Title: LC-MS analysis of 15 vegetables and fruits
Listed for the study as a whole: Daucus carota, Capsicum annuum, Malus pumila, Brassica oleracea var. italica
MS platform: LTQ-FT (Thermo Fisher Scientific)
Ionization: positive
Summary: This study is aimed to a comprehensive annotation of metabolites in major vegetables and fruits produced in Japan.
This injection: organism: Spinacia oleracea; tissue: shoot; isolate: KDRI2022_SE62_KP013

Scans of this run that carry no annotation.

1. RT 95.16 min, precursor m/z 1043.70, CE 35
productMz <- c(504.34, 522.31, 536.41, 625.27, 912.79, 968.84)
height <- c(0.40, 1.00, 0.04, 0.08, 0.02, 0.02)

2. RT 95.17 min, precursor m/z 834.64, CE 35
productMz <- c(339.32, 419.32, 496.32)
height <- c(0.07, 0.18, 1.00)

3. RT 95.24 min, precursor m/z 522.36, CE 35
productMz <- c(183.97, 185.04, 347.14, 504.54, 505.40)
height <- c(0.30, 0.06, 0.03, 0.19, 1.00)

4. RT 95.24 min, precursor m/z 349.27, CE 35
productMz <- c(122.96, 159.07, 167.12, 179.02, 233.21, 251.21, 281.25, 289.30, 293.18, 331.26)
height <- c(0.06, 0.05, 0.06, 1.00, 0.07, 0.07, 0.06, 0.11, 0.26, 0.81)

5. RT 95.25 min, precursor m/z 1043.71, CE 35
productMz <- c(504.34, 522.30, 536.36, 625.36, 984.56)
height <- c(0.41, 1.00, 0.09, 0.08, 0.03)

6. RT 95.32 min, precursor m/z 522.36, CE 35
productMz <- c(184.03, 185.03, 347.16, 504.57, 505.39)
height <- c(0.28, 0.05, 0.04, 0.19, 1.00)

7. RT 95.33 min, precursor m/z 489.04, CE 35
productMz <- c(140.94, 157.90, 306.02)
height <- c(0.22, 1.00, 0.10)

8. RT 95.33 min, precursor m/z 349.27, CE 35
productMz <- c(123.02, 159.01, 167.02, 179.09, 233.14, 251.19, 281.18, 289.33, 293.23, 331.23)
height <- c(0.06, 0.05, 0.06, 1.00, 0.07, 0.05, 0.06, 0.12, 0.30, 0.74)

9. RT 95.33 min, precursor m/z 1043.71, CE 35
productMz <- c(504.40, 522.29, 536.35, 625.35, 984.70)
height <- c(0.45, 1.00, 0.05, 0.11, 0.03)

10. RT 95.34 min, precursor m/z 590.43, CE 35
productMz <- c(291.14, 335.15, 447.20, 529.25, 530.32, 531.36, 573.20)
height <- c(0.06, 0.03, 0.05, 0.02, 0.03, 0.04, 1.00)

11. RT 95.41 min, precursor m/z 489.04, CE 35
productMz <- c(140.87, 157.95, 305.96)
height <- c(0.22, 1.00, 0.10)

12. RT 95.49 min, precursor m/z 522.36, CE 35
productMz <- c(183.97, 504.38)
height <- c(0.33, 1.00)

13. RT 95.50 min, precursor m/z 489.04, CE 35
productMz <- c(140.99, 157.92, 306.07)
height <- c(0.21, 1.00, 0.09)

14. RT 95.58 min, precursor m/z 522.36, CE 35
productMz <- c(183.98, 504.36)
height <- c(0.29, 1.00)

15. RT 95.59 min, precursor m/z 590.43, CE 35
productMz <- c(291.17, 447.22, 485.17, 531.33, 573.27)
height <- c(0.05, 0.03, 0.03, 0.03, 1.00)

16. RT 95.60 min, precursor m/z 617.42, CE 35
productMz <- c(307.07, 335.43, 431.36, 468.13, 504.76, 559.42, 561.23, 571.22, 581.49, 599.38)
height <- c(0.39, 0.13, 0.23, 0.12, 0.08, 0.09, 0.16, 0.13, 0.14, 1.00)

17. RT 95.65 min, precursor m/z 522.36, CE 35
productMz <- c(184.02, 504.34)
height <- c(0.33, 1.00)

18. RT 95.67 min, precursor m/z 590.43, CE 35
productMz <- c(291.18, 335.11, 379.03, 447.16, 529.32, 530.32, 531.28, 573.19)
height <- c(0.08, 0.02, 0.03, 0.04, 0.02, 0.04, 0.06, 1.00)

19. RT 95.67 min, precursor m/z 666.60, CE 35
productMz <- c(313.17, 520.87, 525.46, 556.19, 581.17, 586.68, 606.40, 610.30, 625.20, 648.25)
height <- c(0.25, 0.29, 1.00, 0.35, 0.29, 0.28, 0.36, 0.32, 0.23, 0.61)

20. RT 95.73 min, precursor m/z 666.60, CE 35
productMz <- c(369.09, 500.63, 525.35, 595.27, 606.32, 613.00, 630.88, 635.31, 647.83, 648.50)
height <- c(0.15, 0.16, 1.00, 0.14, 0.15, 0.17, 0.53, 0.18, 0.16, 0.43)

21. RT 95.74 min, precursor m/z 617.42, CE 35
productMz <- c(221.23, 306.98, 335.37, 353.02, 431.30, 515.29, 559.41, 561.28, 571.05, 599.45)
height <- c(0.10, 0.58, 0.14, 0.17, 0.16, 0.08, 0.12, 0.20, 0.10, 1.00)

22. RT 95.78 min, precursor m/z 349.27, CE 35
productMz <- c(122.95, 149.06, 158.96, 179.13, 263.20, 281.19, 289.25, 293.26, 303.30, 331.27)
height <- c(0.09, 0.06, 0.06, 0.36, 0.06, 0.16, 0.19, 1.00, 0.11, 0.97)

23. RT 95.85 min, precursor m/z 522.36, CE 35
productMz <- c(184.01, 184.98, 347.18, 504.39, 505.38)
height <- c(0.32, 0.06, 0.07, 0.24, 1.00)

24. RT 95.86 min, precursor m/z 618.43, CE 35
productMz <- c(197.16, 221.13, 232.99, 299.22, 360.43, 383.22, 414.26, 567.42, 582.34, 600.34)
height <- c(0.15, 0.16, 0.15, 0.15, 0.15, 0.29, 0.17, 0.16, 0.64, 1.00)

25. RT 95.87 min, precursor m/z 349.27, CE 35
productMz <- c(122.91, 149.09, 158.98, 179.09, 275.21, 281.23, 289.29, 293.23, 303.27, 331.22)
height <- c(0.09, 0.06, 0.06, 0.44, 0.07, 0.16, 0.15, 1.00, 0.10, 0.95)

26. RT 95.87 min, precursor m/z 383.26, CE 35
productMz <- c(175.06, 203.02, 209.14, 221.05, 237.11, 287.17, 299.21, 337.39, 347.26, 365.26)
height <- c(0.19, 0.28, 0.25, 1.00, 0.18, 0.25, 0.25, 0.22, 0.64, 0.94)

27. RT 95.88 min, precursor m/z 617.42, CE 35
productMz <- c(307.09, 309.34, 335.47, 431.31, 499.44, 559.47, 561.23, 571.30, 581.32, 599.35)
height <- c(0.33, 0.15, 0.17, 0.19, 0.09, 0.11, 0.11, 0.11, 0.14, 1.00)

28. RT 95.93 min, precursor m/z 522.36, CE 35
productMz <- c(183.98, 184.97, 347.11, 504.34, 505.34)
height <- c(0.36, 0.06, 0.09, 0.26, 1.00)

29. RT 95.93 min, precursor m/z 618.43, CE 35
productMz <- c(221.17, 224.89, 233.20, 255.14, 383.15, 401.10, 490.15, 567.33, 582.45, 600.27)
height <- c(0.14, 0.13, 0.15, 0.20, 0.21, 0.13, 0.19, 0.16, 0.56, 1.00)

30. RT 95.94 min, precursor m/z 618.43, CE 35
productMz <- c(221.26, 310.72, 415.33, 428.51, 490.25, 521.51, 550.35, 583.28, 587.50, 601.34)
height <- c(0.21, 0.15, 0.20, 0.15, 0.16, 0.19, 0.17, 0.74, 0.15, 1.00)

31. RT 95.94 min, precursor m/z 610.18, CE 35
productMz <- c(267.01, 281.08, 355.02, 549.27, 550.34, 579.33, 580.41, 581.32, 591.27, 592.37)
height <- c(0.20, 0.08, 1.00, 0.98, 0.79, 0.14, 0.17, 0.06, 0.07, 0.07)

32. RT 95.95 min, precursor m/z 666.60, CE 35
productMz <- c(345.11, 405.11, 422.41, 429.26, 439.41, 447.09, 631.91, 632.52, 649.68, 650.49)
height <- c(0.71, 0.53, 0.46, 0.34, 0.60, 0.32, 0.64, 0.80, 0.70, 1.00)

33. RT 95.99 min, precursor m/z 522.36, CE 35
productMz <- c(184.01, 504.34)
height <- c(0.32, 1.00)

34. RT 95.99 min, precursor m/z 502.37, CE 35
productMz <- c(359.13, 485.18)
height <- c(0.05, 1.00)

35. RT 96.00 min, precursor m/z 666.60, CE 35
productMz <- c(307.96, 345.35, 424.94, 556.71, 596.57, 599.91, 621.44, 631.95, 649.27, 650.19)
height <- c(0.11, 0.11, 0.10, 0.11, 0.16, 0.10, 0.13, 0.33, 1.00, 0.14)

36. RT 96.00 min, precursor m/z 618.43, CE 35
productMz <- c(233.21, 254.19, 309.06, 491.41, 521.44, 565.39, 573.19, 583.38, 586.50, 601.27)
height <- c(0.18, 0.14, 0.15, 0.22, 0.21, 0.16, 0.17, 0.80, 0.17, 1.00)

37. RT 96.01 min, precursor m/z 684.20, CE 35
productMz <- c(222.76, 250.98, 281.08, 325.07, 341.06, 355.04, 358.37, 428.91, 665.40, 666.35)
height <- c(0.02, 0.03, 0.03, 0.08, 0.56, 0.19, 0.04, 1.00, 0.03, 0.02)

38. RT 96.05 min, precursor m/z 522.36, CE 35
productMz <- c(183.97, 504.33)
height <- c(0.34, 1.00)

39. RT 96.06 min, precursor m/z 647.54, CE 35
productMz <- c(243.21, 261.25, 317.25, 351.24, 367.32, 369.30, 573.57, 591.28, 611.43, 629.53)
height <- c(0.20, 0.46, 0.41, 0.10, 1.00, 0.18, 0.55, 0.27, 0.15, 0.70)

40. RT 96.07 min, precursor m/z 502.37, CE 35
productMz <- c(291.32, 359.22, 485.18)
height <- c(0.02, 0.05, 1.00)

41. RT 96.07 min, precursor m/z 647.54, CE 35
productMz <- c(261.22, 262.31, 317.22, 367.34, 368.33, 573.53, 574.61, 592.58, 617.29, 630.49)
height <- c(0.22, 0.15, 0.19, 0.48, 0.56, 0.18, 0.51, 0.27, 0.13, 1.00)

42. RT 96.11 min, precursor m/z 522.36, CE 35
productMz <- c(183.93, 504.37)
height <- c(0.33, 1.00)

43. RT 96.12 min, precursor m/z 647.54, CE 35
productMz <- c(243.15, 261.23, 317.22, 367.22, 369.36, 395.30, 573.53, 591.13, 611.44, 629.51)
height <- c(0.23, 0.54, 0.47, 1.00, 0.17, 0.08, 0.57, 0.31, 0.18, 0.88)

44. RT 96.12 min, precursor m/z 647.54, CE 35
productMz <- c(243.19, 261.14, 317.32, 367.21, 368.23, 369.37, 574.46, 592.31, 612.60, 630.53)
height <- c(0.41, 0.47, 0.57, 0.56, 1.00, 0.31, 0.77, 0.40, 0.35, 0.92)

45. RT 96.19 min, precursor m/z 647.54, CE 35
productMz <- c(243.19, 261.22, 317.30, 351.44, 367.29, 369.37, 573.48, 591.33, 611.52, 629.43)
height <- c(0.24, 0.45, 0.41, 0.09, 1.00, 0.18, 0.57, 0.23, 0.14, 0.79)

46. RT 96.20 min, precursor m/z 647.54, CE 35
productMz <- c(243.11, 261.22, 317.20, 318.37, 367.24, 368.28, 573.65, 574.64, 629.71, 630.61)
height <- c(0.38, 0.83, 0.65, 0.37, 0.71, 0.77, 0.55, 0.92, 0.35, 1.00)

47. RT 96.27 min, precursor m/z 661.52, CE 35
productMz <- c(261.19, 309.31, 327.20, 569.34, 587.55, 642.97, 643.58)
height <- c(0.02, 0.12, 1.00, 0.03, 0.03, 0.03, 0.09)

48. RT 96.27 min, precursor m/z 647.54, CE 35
productMz <- c(261.21, 262.20, 317.22, 318.21, 369.34, 370.28, 574.45, 575.49, 630.87, 631.58)
height <- c(0.62, 0.47, 0.36, 0.37, 0.67, 0.35, 0.43, 0.86, 0.44, 1.00)

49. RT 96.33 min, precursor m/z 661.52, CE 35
productMz <- c(261.25, 309.23, 327.32, 569.39, 587.46, 643.40)
height <- c(0.02, 0.10, 1.00, 0.02, 0.04, 0.12)

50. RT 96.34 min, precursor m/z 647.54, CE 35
productMz <- c(261.23, 262.24, 317.29, 318.27, 368.31, 369.27, 574.51, 575.51, 593.35, 631.56)
height <- c(0.56, 0.35, 0.36, 0.37, 0.43, 0.63, 0.37, 1.00, 0.27, 0.81)

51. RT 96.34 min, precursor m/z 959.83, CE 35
productMz <- c(373.13, 429.14, 625.44, 642.29, 642.93, 643.91, 707.46, 885.84)
height <- c(0.06, 0.02, 1.00, 0.06, 0.23, 0.03, 0.06, 0.15)

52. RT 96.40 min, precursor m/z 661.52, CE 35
productMz <- c(261.21, 309.18, 327.23, 587.49, 643.31)
height <- c(0.04, 0.09, 1.00, 0.04, 0.13)

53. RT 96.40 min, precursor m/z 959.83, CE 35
productMz <- c(373.25, 429.31, 625.50, 642.75, 643.40, 707.38, 885.72, 941.37)
height <- c(0.05, 0.08, 1.00, 0.31, 0.08, 0.05, 0.21, 0.04)

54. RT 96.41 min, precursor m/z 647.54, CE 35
productMz <- c(261.16, 262.20, 317.12, 318.18, 368.32, 369.32, 574.49, 575.54, 592.76, 631.62)
height <- c(0.51, 0.47, 0.42, 0.33, 0.47, 0.44, 0.47, 0.67, 0.38, 1.00)

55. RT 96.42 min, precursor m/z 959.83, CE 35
productMz <- c(373.23, 374.15, 625.44, 626.51, 642.86, 644.04, 708.48, 885.96, 886.76, 942.39)
height <- c(0.06, 0.06, 0.92, 1.00, 0.40, 0.37, 0.08, 0.07, 0.22, 0.06)

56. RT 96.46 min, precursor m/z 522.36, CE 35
productMz <- c(184.07, 346.07, 347.19, 504.35)
height <- c(0.34, 0.04, 0.03, 1.00)

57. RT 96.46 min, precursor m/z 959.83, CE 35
productMz <- c(373.22, 429.38, 625.37, 642.41, 643.09, 707.48, 885.72, 941.78)
height <- c(0.05, 0.08, 1.00, 0.17, 0.24, 0.07, 0.26, 0.02)

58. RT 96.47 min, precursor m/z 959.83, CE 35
productMz <- c(390.77, 429.20, 625.39, 626.51, 643.13, 643.97, 707.59, 708.52, 885.75, 886.78)
height <- c(0.08, 0.13, 0.59, 1.00, 0.34, 0.38, 0.07, 0.07, 0.12, 0.24)

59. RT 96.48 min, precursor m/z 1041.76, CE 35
productMz <- c(539.41, 595.57, 707.39, 763.58, 911.68, 931.56, 949.71, 967.51, 985.70, 1023.87)
height <- c(0.09, 0.17, 0.18, 0.11, 1.00, 0.10, 0.28, 0.38, 0.18, 0.36)

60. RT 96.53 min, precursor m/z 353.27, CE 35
productMz <- c(163.03, 173.06, 177.11, 187.06, 243.13, 261.12, 263.20, 279.23, 317.21, 335.23)
height <- c(0.05, 0.04, 0.04, 0.03, 0.32, 1.00, 0.06, 0.07, 0.04, 0.25)

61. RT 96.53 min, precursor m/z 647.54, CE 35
productMz <- c(243.18, 261.12, 317.20, 367.26, 369.23, 573.59, 591.24, 611.59, 629.05, 629.65)
height <- c(0.25, 0.49, 0.35, 1.00, 0.22, 0.49, 0.21, 0.16, 0.21, 0.72)

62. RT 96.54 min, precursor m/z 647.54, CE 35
productMz <- c(261.19, 317.22, 318.26, 367.23, 368.33, 573.52, 574.48, 592.30, 629.59, 630.62)
height <- c(0.76, 0.66, 0.31, 0.67, 0.54, 0.56, 1.00, 0.32, 0.43, 0.92)

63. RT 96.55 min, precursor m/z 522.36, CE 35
productMz <- c(184.06, 346.21, 347.11, 504.38)
height <- c(0.37, 0.03, 0.03, 1.00)

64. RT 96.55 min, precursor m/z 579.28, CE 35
productMz <- c(243.22, 261.19, 335.36, 353.20, 507.31, 543.34, 561.22)
height <- c(0.04, 0.08, 0.03, 0.20, 0.03, 0.04, 1.00)

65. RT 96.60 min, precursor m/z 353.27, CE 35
productMz <- c(163.11, 172.97, 177.09, 187.20, 243.22, 261.12, 263.15, 279.17, 317.25, 335.27)
height <- c(0.06, 0.03, 0.04, 0.04, 0.34, 1.00, 0.07, 0.08, 0.03, 0.26)

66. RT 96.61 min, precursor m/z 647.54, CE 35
productMz <- c(243.16, 261.24, 317.30, 351.24, 367.32, 369.26, 573.58, 591.15, 611.48, 629.53)
height <- c(0.26, 0.45, 0.41, 0.11, 1.00, 0.26, 0.53, 0.22, 0.15, 0.73)

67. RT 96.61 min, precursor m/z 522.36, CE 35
productMz <- c(183.95, 345.35, 346.26, 504.35)
height <- c(0.32, 0.03, 0.03, 1.00)

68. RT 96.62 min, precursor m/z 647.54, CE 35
productMz <- c(261.11, 262.20, 317.18, 318.34, 367.30, 368.25, 369.37, 573.56, 574.60, 630.60)
height <- c(0.85, 0.40, 0.64, 0.41, 0.85, 0.72, 0.37, 0.37, 1.00, 0.94)

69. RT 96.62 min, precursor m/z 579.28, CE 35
productMz <- c(243.15, 261.14, 335.34, 353.24, 507.23, 525.30, 543.36, 561.21)
height <- c(0.03, 0.11, 0.04, 0.22, 0.03, 0.03, 0.05, 1.00)

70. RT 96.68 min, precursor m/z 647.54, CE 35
productMz <- c(243.27, 261.16, 317.30, 367.24, 369.19, 395.31, 573.52, 591.28, 611.60, 629.54)
height <- c(0.24, 0.47, 0.50, 1.00, 0.21, 0.15, 0.63, 0.30, 0.14, 0.99)

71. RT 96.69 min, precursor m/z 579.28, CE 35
productMz <- c(243.15, 261.11, 335.34, 353.26, 525.22, 543.31, 561.25)
height <- c(0.04, 0.09, 0.03, 0.24, 0.03, 0.04, 1.00)

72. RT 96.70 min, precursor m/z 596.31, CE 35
productMz <- c(261.13, 335.33, 353.15, 535.53, 536.27, 537.42, 561.22, 577.35, 578.66, 579.31)
height <- c(0.09, 0.07, 0.13, 0.04, 0.18, 0.03, 1.00, 0.06, 0.13, 0.33)

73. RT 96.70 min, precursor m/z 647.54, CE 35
productMz <- c(261.28, 262.27, 317.25, 318.36, 367.30, 368.27, 369.42, 574.62, 592.40, 630.43)
height <- c(0.28, 0.17, 0.23, 0.20, 0.26, 0.48, 0.16, 0.50, 0.19, 1.00)

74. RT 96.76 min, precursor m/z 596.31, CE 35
productMz <- c(243.24, 261.17, 335.24, 353.25, 535.49, 536.30, 537.30, 561.30, 577.24, 579.08)
height <- c(0.03, 0.10, 0.05, 0.13, 0.04, 0.25, 0.04, 1.00, 0.03, 0.39)

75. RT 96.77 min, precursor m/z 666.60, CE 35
productMz <- c(493.30, 575.41, 579.93, 581.39, 590.50, 599.15, 617.12, 634.03, 648.41, 649.70)
height <- c(0.29, 0.27, 0.31, 0.28, 0.26, 0.47, 0.28, 0.53, 1.00, 0.26)

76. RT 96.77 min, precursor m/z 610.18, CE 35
productMz <- c(221.02, 267.02, 281.04, 355.03, 370.97, 549.27, 550.30, 579.45, 580.43, 591.37)
height <- c(0.04, 0.21, 0.09, 1.00, 0.05, 0.23, 0.11, 0.07, 0.07, 0.06)

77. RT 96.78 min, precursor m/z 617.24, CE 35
productMz <- c(261.20, 309.33, 335.32, 357.11, 391.22, 431.37, 581.43, 599.11)
height <- c(0.02, 0.03, 0.03, 0.02, 0.06, 0.03, 0.03, 1.00)

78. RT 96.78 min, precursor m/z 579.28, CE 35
productMz <- c(243.19, 244.22, 261.17, 262.30, 335.23, 353.19, 354.30, 544.30, 561.23, 562.18)
height <- c(0.06, 0.03, 0.05, 0.05, 0.05, 0.28, 0.25, 0.05, 0.66, 1.00)

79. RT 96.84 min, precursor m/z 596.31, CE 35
productMz <- c(243.28, 261.13, 335.28, 353.19, 535.49, 536.34, 537.30, 561.29, 577.59, 579.04)
height <- c(0.03, 0.12, 0.08, 0.16, 0.07, 0.18, 0.02, 1.00, 0.04, 0.48)

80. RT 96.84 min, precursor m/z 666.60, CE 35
productMz <- c(311.36, 525.23, 535.35, 545.41, 599.28, 610.28, 617.34, 631.43, 648.42, 649.46)
height <- c(0.46, 0.35, 0.53, 0.32, 0.84, 0.40, 1.00, 0.33, 0.81, 0.72)

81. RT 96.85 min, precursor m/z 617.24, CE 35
productMz <- c(335.18, 391.14, 431.49, 581.48, 598.61, 599.23)
height <- c(0.04, 0.08, 0.03, 0.04, 0.15, 1.00)

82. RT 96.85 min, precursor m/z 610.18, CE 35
productMz <- c(221.07, 267.00, 281.07, 355.04, 370.99, 549.29, 550.33, 579.33, 591.41, 592.45)
height <- c(0.05, 0.18, 0.09, 1.00, 0.05, 0.16, 0.08, 0.06, 0.03, 0.06)

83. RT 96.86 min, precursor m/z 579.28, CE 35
productMz <- c(244.29, 261.22, 262.16, 335.10, 352.55, 353.22, 354.21, 526.44, 561.23, 562.25)
height <- c(0.04, 0.11, 0.08, 0.05, 0.04, 0.20, 0.21, 0.03, 0.71, 1.00)

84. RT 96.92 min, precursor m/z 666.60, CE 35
productMz <- c(345.10, 511.40, 525.29, 552.57, 560.26, 581.32, 599.38, 610.20, 617.38, 648.53)
height <- c(0.19, 0.16, 0.29, 0.15, 0.15, 0.61, 0.63, 0.22, 0.45, 1.00)

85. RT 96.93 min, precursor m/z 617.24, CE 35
productMz <- c(221.02, 309.19, 335.43, 357.07, 391.04, 581.28, 598.67, 599.33)
height <- c(0.03, 0.02, 0.04, 0.02, 0.08, 0.05, 0.23, 1.00)

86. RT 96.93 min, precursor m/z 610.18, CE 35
productMz <- c(221.02, 267.07, 281.08, 355.10, 370.90, 549.30, 550.39, 579.30, 591.38, 592.38)
height <- c(0.06, 0.23, 0.08, 1.00, 0.05, 0.18, 0.09, 0.05, 0.05, 0.03)

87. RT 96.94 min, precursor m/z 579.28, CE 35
productMz <- c(243.29, 261.12, 262.17, 336.34, 353.20, 354.20, 543.44, 544.27, 561.22, 562.23)
height <- c(0.09, 0.13, 0.06, 0.05, 0.32, 0.19, 0.06, 0.04, 1.00, 0.91)

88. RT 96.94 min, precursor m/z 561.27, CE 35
productMz <- c(173.12, 243.18, 261.17, 317.17, 335.22, 351.29, 443.48, 529.28, 542.25, 543.25)
height <- c(0.18, 0.57, 0.88, 0.63, 1.00, 0.14, 0.16, 0.24, 0.15, 0.32)

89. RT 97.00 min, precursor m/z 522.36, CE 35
productMz <- c(183.98, 345.41, 346.11, 347.13, 504.40)
height <- c(0.37, 0.04, 0.06, 0.06, 1.00)

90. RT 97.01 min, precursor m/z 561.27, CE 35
productMz <- c(173.01, 187.07, 190.98, 243.08, 261.16, 317.18, 335.33, 529.36, 542.79, 543.46)
height <- c(0.20, 0.25, 0.15, 0.54, 0.99, 0.49, 1.00, 0.15, 0.15, 0.20)

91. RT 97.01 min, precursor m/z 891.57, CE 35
productMz <- c(353.26, 597.24, 647.53, 763.22, 813.64, 815.36, 819.26, 837.56, 855.50, 873.32)
height <- c(0.59, 0.22, 0.17, 0.30, 0.19, 0.27, 0.35, 0.75, 0.65, 1.00)

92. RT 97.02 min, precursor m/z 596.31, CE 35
productMz <- c(244.22, 336.22, 353.35, 354.18, 525.34, 561.33, 562.27, 578.41, 579.40, 580.15)
height <- c(0.06, 0.07, 0.11, 0.13, 0.08, 0.13, 1.00, 0.07, 0.29, 0.40)

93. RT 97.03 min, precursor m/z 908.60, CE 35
productMz <- c(263.14, 577.68, 646.90, 654.11, 699.16, 731.56, 787.23, 889.90, 891.33, 892.90)
height <- c(0.27, 0.39, 0.33, 0.83, 0.28, 0.42, 0.71, 0.68, 0.39, 1.00)

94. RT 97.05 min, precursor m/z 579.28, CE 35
productMz <- c(243.15, 261.23, 335.26, 353.24, 507.20, 543.24, 561.30)
height <- c(0.05, 0.11, 0.05, 0.23, 0.02, 0.03, 1.00)

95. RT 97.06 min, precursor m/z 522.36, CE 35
productMz <- c(184.07, 346.09, 347.12, 504.37)
height <- c(0.35, 0.07, 0.05, 1.00)

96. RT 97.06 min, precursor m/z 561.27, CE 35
productMz <- c(186.89, 243.15, 261.14, 303.20, 317.38, 335.23, 377.29, 529.20, 542.62, 543.50)
height <- c(0.15, 0.49, 0.87, 0.14, 0.63, 1.00, 0.17, 0.18, 0.15, 0.32)

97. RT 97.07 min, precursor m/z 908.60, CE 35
productMz <- c(415.47, 539.72, 627.29, 639.40, 683.00, 787.26, 872.73, 875.70, 889.63, 890.93)
height <- c(0.22, 0.20, 0.19, 0.22, 0.19, 0.98, 0.20, 0.20, 0.32, 1.00)

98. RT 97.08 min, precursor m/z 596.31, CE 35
productMz <- c(262.28, 335.31, 353.57, 354.40, 523.14, 553.21, 561.78, 562.40, 579.47, 580.21)
height <- c(0.07, 0.05, 0.12, 0.11, 0.05, 0.06, 0.16, 1.00, 0.30, 0.40)

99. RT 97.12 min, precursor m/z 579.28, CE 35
productMz <- c(243.14, 261.12, 335.23, 353.26, 507.23, 525.21, 543.27, 561.19)
height <- c(0.05, 0.10, 0.04, 0.22, 0.03, 0.02, 0.04, 1.00)

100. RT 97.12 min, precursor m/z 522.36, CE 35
productMz <- c(184.04, 345.03, 346.18, 347.07, 504.46)
height <- c(0.27, 0.03, 0.08, 0.06, 1.00)

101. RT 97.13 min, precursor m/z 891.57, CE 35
productMz <- c(297.22, 353.37, 421.42, 726.25, 801.35, 819.47, 837.26, 855.41, 856.23, 873.33)
height <- c(0.10, 0.13, 0.11, 0.10, 0.13, 0.53, 0.21, 0.29, 0.18, 1.00)

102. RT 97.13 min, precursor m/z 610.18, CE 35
productMz <- c(221.02, 267.01, 267.98, 281.09, 355.06, 356.02, 371.93, 550.32, 551.31, 592.41)
height <- c(0.06, 0.19, 0.17, 0.08, 0.86, 1.00, 0.08, 0.10, 0.07, 0.08)

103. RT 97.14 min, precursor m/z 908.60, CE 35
productMz <- c(329.11, 355.35, 477.16, 683.16, 787.21, 788.32, 873.38, 876.35, 890.40, 891.32)
height <- c(0.19, 0.21, 0.23, 0.17, 0.49, 0.11, 0.16, 0.12, 0.52, 1.00)

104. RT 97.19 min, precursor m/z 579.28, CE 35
productMz <- c(243.20, 261.12, 335.34, 353.29, 543.33, 561.18)
height <- c(0.04, 0.10, 0.03, 0.24, 0.03, 1.00)

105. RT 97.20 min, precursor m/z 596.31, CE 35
productMz <- c(243.18, 261.15, 335.26, 353.16, 525.33, 543.30, 561.17, 561.99, 577.34, 579.12)
height <- c(0.04, 0.10, 0.06, 0.16, 0.02, 0.04, 1.00, 0.02, 0.03, 0.46)

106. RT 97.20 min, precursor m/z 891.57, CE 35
productMz <- c(353.32, 443.34, 757.39, 781.35, 787.30, 819.36, 837.50, 855.34, 873.05, 873.81)
height <- c(0.22, 0.30, 0.12, 0.18, 0.22, 0.40, 0.46, 1.00, 0.88, 0.19)

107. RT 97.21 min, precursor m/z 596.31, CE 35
productMz <- c(244.24, 336.19, 354.15, 455.52, 544.52, 561.33, 562.20, 578.61, 579.32, 580.24)
height <- c(0.04, 0.04, 0.17, 0.04, 0.04, 0.08, 1.00, 0.06, 0.27, 0.20)

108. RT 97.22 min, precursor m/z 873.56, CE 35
productMz <- c(421.32, 439.31, 503.37, 573.43, 647.45, 745.33, 763.52, 819.41, 837.40, 855.49)
height <- c(0.43, 0.20, 0.25, 0.18, 0.90, 0.23, 0.14, 0.76, 0.39, 1.00)

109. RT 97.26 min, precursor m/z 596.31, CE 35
productMz <- c(243.23, 261.09, 335.14, 353.26, 543.25, 561.25, 577.36, 578.52, 579.15)
height <- c(0.05, 0.12, 0.05, 0.21, 0.03, 1.00, 0.04, 0.08, 0.38)

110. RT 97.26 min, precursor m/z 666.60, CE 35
productMz <- c(235.14, 307.46, 345.15, 358.33, 482.38, 488.86, 581.26, 598.84, 599.56, 648.32)
height <- c(0.18, 0.19, 0.19, 0.21, 0.13, 0.14, 1.00, 0.26, 0.74, 0.39)

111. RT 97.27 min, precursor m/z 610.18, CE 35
productMz <- c(221.07, 266.98, 281.12, 355.02, 549.27, 550.26, 576.91, 579.35, 580.29, 591.24)
height <- c(0.05, 0.19, 0.12, 1.00, 0.12, 0.06, 0.04, 0.07, 0.04, 0.04)

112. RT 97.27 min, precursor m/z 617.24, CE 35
productMz <- c(391.12, 581.38, 599.10, 599.90)
height <- c(0.07, 0.03, 1.00, 0.03)

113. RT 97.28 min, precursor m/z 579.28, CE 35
productMz <- c(243.24, 261.13, 262.19, 336.36, 353.16, 354.32, 543.28, 544.26, 561.24, 562.32)
height <- c(0.07, 0.14, 0.10, 0.05, 0.35, 0.22, 0.03, 0.03, 0.87, 1.00)

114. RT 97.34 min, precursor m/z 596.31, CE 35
productMz <- c(243.01, 261.24, 335.14, 353.09, 561.20, 577.32, 578.46, 579.15)
height <- c(0.04, 0.08, 0.08, 0.17, 1.00, 0.05, 0.08, 0.39)

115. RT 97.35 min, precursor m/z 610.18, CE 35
productMz <- c(221.09, 267.01, 281.03, 355.02, 370.98, 549.22, 550.36, 577.02, 591.32, 592.38)
height <- c(0.04, 0.18, 0.09, 1.00, 0.04, 0.15, 0.10, 0.06, 0.06, 0.05)

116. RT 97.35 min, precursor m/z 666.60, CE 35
productMz <- c(581.42, 599.01, 599.65, 609.66, 613.48, 617.30, 625.02, 630.63, 648.26, 649.11)
height <- c(1.00, 0.56, 0.44, 0.22, 0.22, 0.50, 0.71, 0.20, 0.43, 0.45)

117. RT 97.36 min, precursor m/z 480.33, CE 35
productMz <- c(184.03, 202.11, 220.11, 462.39)
height <- c(0.06, 1.00, 0.08, 0.12)

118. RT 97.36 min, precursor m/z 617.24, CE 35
productMz <- c(391.11, 581.43, 599.13)
height <- c(0.07, 0.05, 1.00)
